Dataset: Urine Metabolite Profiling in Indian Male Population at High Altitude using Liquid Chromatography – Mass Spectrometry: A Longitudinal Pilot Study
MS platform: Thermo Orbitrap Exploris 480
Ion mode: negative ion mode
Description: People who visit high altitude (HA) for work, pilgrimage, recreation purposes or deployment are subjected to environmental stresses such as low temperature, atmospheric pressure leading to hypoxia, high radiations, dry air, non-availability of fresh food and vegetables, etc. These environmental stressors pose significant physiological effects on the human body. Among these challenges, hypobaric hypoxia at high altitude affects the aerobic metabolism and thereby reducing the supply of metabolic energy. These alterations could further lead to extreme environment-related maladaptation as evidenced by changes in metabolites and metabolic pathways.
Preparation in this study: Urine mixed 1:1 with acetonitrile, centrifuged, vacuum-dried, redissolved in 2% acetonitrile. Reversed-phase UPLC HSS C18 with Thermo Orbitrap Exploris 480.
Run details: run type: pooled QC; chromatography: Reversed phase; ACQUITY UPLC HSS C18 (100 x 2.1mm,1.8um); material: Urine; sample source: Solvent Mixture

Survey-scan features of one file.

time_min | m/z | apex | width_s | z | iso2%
13.37 | 134.8647 | 3.5e6 | 6 | - | -
13.37 | 311.1676 | 2.3e6 | 4 | 1 | 5
13.37 | 212.8340 | 2.0e6 | 5 | - | -
13.37 | 214.8320 | 1.8e6 | 5 | - | -
13.37 | 136.8629 | 1.8e6 | 6 | - | -
13.39 | 164.8356 | 2.4e6 | 8 | - | -
13.41 | 178.0503 | 8.9e6 | 4 | - | -
13.41 | 162.8385 | 7.2e6 | 12 | - | -
13.42 | 160.8415 | 7.5e6 | 5 | - | -
13.42 | 197.8072 | 3.4e6 | 38 | - | -
13.42 | 195.8101 | 2.4e6 | 25 | - | -
13.50 | 160.8414 | 5.7e6 | 4 | - | -
13.54 | 178.0503 | 8.8e6 | 39 | - | -
13.57 | 164.8356 | 2.2e6 | 6 | - | -
13.59 | 160.8415 | 7.4e6 | 14 | - | -
13.60 | 124.9547 | 1.8e6 | 25 | - | -
13.68 | 162.8385 | 7.3e6 | 11 | - | -
13.68 | 195.8101 | 1.7e6 | 5 | - | -
13.72 | 126.8807 | 2.0e6 | 31 | - | -
13.75 | 195.8101 | 1.7e6 | 7 | - | -
13.85 | 164.8355 | 2.1e6 | 18 | - | -
13.98 | 162.8385 | 5.7e6 | 6 | - | -
14.01 | 124.9547 | 2.0e6 | 9 | - | -
14.03 | 114.9361 | 2.1e6 | 17 | - | -
14.08 | 132.8674 | 8.1e6 | 4 | - | -
14.10 | 174.9554 | 1.2e7 | 3 | - | -
14.10 | 258.9149 | 7.0e6 | 5 | - | -
14.10 | 472.8316 | 6.8e6 | 4 | - | -
14.10 | 136.9094 | 4.5e6 | 4 | - | -
14.10 | 497.0539 | 4.1e6 | 3 | - | -
14.10 | 146.9229 | 3.5e6 | 3 | - | -
14.10 | 495.0382 | 2.8e6 | 3 | - | -
14.10 | 102.9333 | 2.7e6 | 4 | - | -
14.10 | 138.8597 | 2.6e6 | 4 | - | -
14.10 | 245.0297 | 2.4e6 | 4 | - | -
14.10 | 238.0302 | 2.1e6 | 4 | - | -
14.10 | 188.9324 | 1.9e6 | 4 | - | -
14.10 | 479.0432 | 1.9e6 | 3 | - | -
14.10 | 180.9725 | 1.8e6 | 4 | - | -
14.10 | 404.8445 | 1.8e6 | 4 | - | -
